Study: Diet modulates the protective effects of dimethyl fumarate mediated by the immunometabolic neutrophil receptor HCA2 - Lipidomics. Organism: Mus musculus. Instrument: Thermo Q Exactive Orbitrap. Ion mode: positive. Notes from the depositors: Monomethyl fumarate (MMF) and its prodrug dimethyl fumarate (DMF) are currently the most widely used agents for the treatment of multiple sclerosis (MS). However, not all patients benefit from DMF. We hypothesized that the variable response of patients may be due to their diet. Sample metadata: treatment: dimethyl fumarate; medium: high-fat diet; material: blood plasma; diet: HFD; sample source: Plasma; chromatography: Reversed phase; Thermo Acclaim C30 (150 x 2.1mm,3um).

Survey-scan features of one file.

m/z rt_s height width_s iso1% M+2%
1638.2491 747 1.1e6 13 108 63
1453.1181 747 9.7e5 19 59 -
1676.2572 747 9.6e5 10 89 48
1698.2390 747 9.3e5 16 99 65
1548.1723 747 8.4e5 13 93 70
1574.1530 747 8.2e5 19 - -
1597.1361 747 8.1e5 10 - -
801.5426 747 8.1e5 13 - -
774.9301 747 8.1e5 19 91 -
1656.2272 747 7.3e5 16 105 50
605.5510 747 6.5e5 15 56 -
864.5094 747 6.4e5 16 61 -
801.6978 747 6.1e5 18 - -
1006.6877 747 6.0e5 16 - -
1623.2115 747 6.0e5 28 - -
1635.2485 747 6.0e5 13 - -
1576.1609 747 5.9e5 9 - -
996.5900 747 5.5e5 22 57 -
1600.2325 747 5.3e5 13 - -
1527.3686 747 5.2e5 13 172 -
1279.8249 747 4.7e5 22 72 -
1564.1659 747 4.3e5 22 89 -
1415.1064 747 4.3e5 13 103 -
932.4995 747 3.9e5 16 - -
859.6655 747 3.9e5 16 - -
896.6798 747 3.5e5 13 - -
1516.8811 747 3.5e5 13 - -
361.2733 747 3.1e5 12 - -
1540.1634 747 2.9e5 15 - -
1596.2311 747 2.8e5 16 - -
1608.2177 747 2.7e5 15 - -
942.6170 747 2.5e5 19 - -
855.6714 747 2.2e5 19 - -
1675.2330 747 1.9e5 16 - -
928.6018 750 3.8e6 22 61 17
850.6300 750 3.6e6 22 - -
945.5914 750 7.2e5 19 65 -
897.6798 750 5.8e5 19 82 -
872.6141 750 5.6e5 22 - -
1594.8574 750 5.5e5 16 51 36
1193.7420 750 4.2e5 13 195 -
805.5560 750 3.2e5 49 - -
1175.7356 750 3.1e5 13 - -
1632.2229 750 3.0e5 18 - -
888.6441 750 2.8e5 22 - -
842.1073 750 2.8e5 16 - -
832.6215 750 2.1e5 18 - -
503.1077 753 1.1e6 12 42 -
725.1642 753 1.1e6 12 70 -
393.2966 753 2.0e5 22 - -
766.6113 756 6.2e6 25 50 12
704.5590 756 5.6e5 18 45 -
807.6348 760 9.1e6 16 47 14
870.6349 760 2.5e6 19 54 -
875.6233 760 7.9e5 12 - -
563.5402 760 1.9e5 18 - -
863.6314 762 2.7e6 32 - -
1500.8511 762 1.6e6 13 115 -
934.6901 762 1.3e6 13 59 -
884.6144 762 8.3e5 16 - -
804.5900 762 5.1e5 13 - -
1253.8090 762 4.4e5 29 - -
575.5034 766 8.0e6 13 40 -
781.6210 766 7.2e6 17 49 12
610.5408 766 7.2e6 13 41 -
1377.0896 766 4.7e6 13 80 -
852.5702 766 3.6e6 20 45 -
804.6266 766 2.2e6 20 44 -
842.6038 766 1.6e6 20 60 -
1438.8778 766 1.1e6 13 - -
780.5897 766 1.0e6 26 - -
1440.8895 766 1.0e6 13 - -
763.5322 766 8.6e5 10 - -
725.5106 766 6.5e5 17 - -
820.6202 769 1.1e7 17 45 -
1403.1050 769 1.0e7 14 97 41
794.6026 769 9.5e6 17 46 -
716.5958 769 2.8e6 20 47 -
960.7062 769 1.4e6 14 - -
1525.1970 769 1.1e6 17 80 -
1546.1768 769 8.1e5 20 108 87
1400.1440 769 7.1e5 13 - -
1155.7268 769 6.7e5 13 73 -
728.5594 772 1.0e7 17 45 -
1550.2089 772 8.1e6 16 98 53
1572.1909 772 5.0e6 16 97 61
613.5555 772 4.6e6 16 47 15
1516.1668 772 3.1e6 14 90 44
619.5295 772 2.7e6 16 - -
872.6133 772 1.9e6 23 55 17
1192.3997 772 1.8e6 10 67 -
1560.2328 772 1.6e6 16 99 45
1582.2094 772 1.5e6 20 59 101
1191.3948 772 1.5e6 16 - -
1564.1608 772 1.4e6 12 112 -
776.5548 772 1.3e6 14 - -
751.5266 772 1.3e6 20 50 -
797.5883 772 1.2e6 16 - -
337.2731 772 1.1e6 17 - -
339.2889 772 1.0e6 19 - -
796.5837 772 1.0e6 16 - -
788.7780 772 5.7e5 19 - -
1204.4028 776 5.2e6 16 161 -
826.5713 776 4.7e6 26 61 19
1542.1820 776 4.3e6 12 117 56
1598.7126 776 3.3e6 13 72 -
1193.9148 776 2.0e6 12 - -
1452.1734 776 1.8e6 16 - -
1993.0093 776 1.4e6 10 - -
1588.2304 776 1.4e6 16 66 -
1625.2203 776 1.4e6 33 140 -
1632.2081 776 1.0e6 19 123 -
874.6696 776 1.0e6 19 53 -
847.6658 776 9.8e5 29 - -
1569.2278 776 9.1e5 16 77 -
1614.2486 776 8.8e5 13 - -
1595.2408 776 7.9e5 23 99 -
1641.1876 776 7.8e5 12 - -
1620.1910 776 7.3e5 16 - -
1608.2301 776 6.8e5 12 124 -
1190.4106 776 3.5e5 16 - -
846.6719 776 3.5e5 26 - -
826.6308 779 5.9e6 22 56 17
788.6780 779 5.3e6 19 43 -
1215.9315 779 4.1e6 16 127 -
1610.2369 779 3.7e6 13 70 -
1666.1942 779 3.3e6 19 97 52
1610.7376 779 3.0e6 13 - -
788.7156 779 2.9e6 19 47 -
811.1000 779 2.1e6 22 - -
990.7030 779 1.6e6 13 - -
799.6065 779 1.4e6 19 121 -
1227.4560 779 1.3e6 16 118 -
1249.9284 779 1.3e6 16 186 -
1238.3994 779 1.3e6 19 192 -
1644.2268 779 1.2e6 13 - -
1632.7029 779 9.9e5 13 130 -
1638.2425 779 9.2e5 16 121 -
1261.9546 779 9.2e5 12 - -
1648.2126 779 9.0e5 19 62 79
1734.1789 779 7.2e5 12 86 -
1272.3897 779 7.0e5 16 159 -
1246.8905 779 5.8e5 13 - -
1683.1842 779 5.1e5 16 - -
1279.8982 779 4.3e5 16 - -
1246.4055 779 4.2e5 16 - -
895.5764 782 2.6e6 33 49 -
1689.2489 782 1.3e6 12 153 -
811.7469 782 1.3e6 23 64 -
822.1243 782 1.2e6 15 59 -
849.6192 782 1.0e6 29 - -
1644.3181 782 9.7e5 12 123 103
1284.9182 782 8.4e5 16 - -
1307.3880 782 5.2e5 12 - -
901.6377 785 3.6e6 19 51 14
742.6111 785 2.5e6 26 47 12
946.5740 785 2.4e6 26 45 -
868.5550 785 1.1e6 32 65 37
1014.5626 785 1.0e6 19 51 -
892.6050 785 9.6e5 42 73 -
969.6252 785 9.1e5 19 50 -
963.5648 785 3.2e5 22 - -
984.7065 788 1.7e6 13 65 24
1082.5473 788 6.0e5 16 - -
954.6167 788 4.6e5 13 43 -
665.5128 788 4.2e5 13 - -
1150.5352 788 3.3e5 19 - -
1031.5483 788 3.0e5 20 - -
900.5695 788 2.4e5 29 - -
886.6294 791 2.2e6 20 59 20
686.5733 791 2.0e6 13 47 -
1479.1357 791 1.6e6 13 93 55
1624.2208 791 1.1e6 10 - -
1167.8119 791 8.1e5 13 66 -
734.6063 791 7.5e5 19 43 -
669.5457 791 7.3e5 13 - -
803.6634 791 4.0e5 13 - -
707.5014 791 3.5e5 13 - -
1455.1317 791 3.3e5 16 - -
1096.5675 791 2.0e5 22 - -
691.5282 795 3.9e6 19 52 14
1482.9060 795 1.4e6 16 89 62
1189.7925 795 1.1e6 13 64 -
1504.8865 795 9.1e5 13 74 49
1499.9317 795 8.4e5 16 90 55
929.7326 795 7.4e5 13 67 -
1588.1627 795 4.2e5 13 - -
1629.2599 795 3.6e5 13 - -
894.5683 795 3.6e5 25 - -
663.5758 795 3.3e5 28 - -
884.5758 795 2.9e5 28 - -
1574.2764 795 2.9e5 13 - -
910.5138 795 2.6e5 16 - -
804.5901 795 2.4e5 16 - -
856.5826 795 2.1e5 25 - -
778.5767 798 9.0e6 16 49 12
730.5757 798 8.3e6 16 44 12
844.6187 798 4.1e6 16 61 -
1398.1488 798 3.7e6 9 83 35
589.5559 798 3.6e6 16 40 10
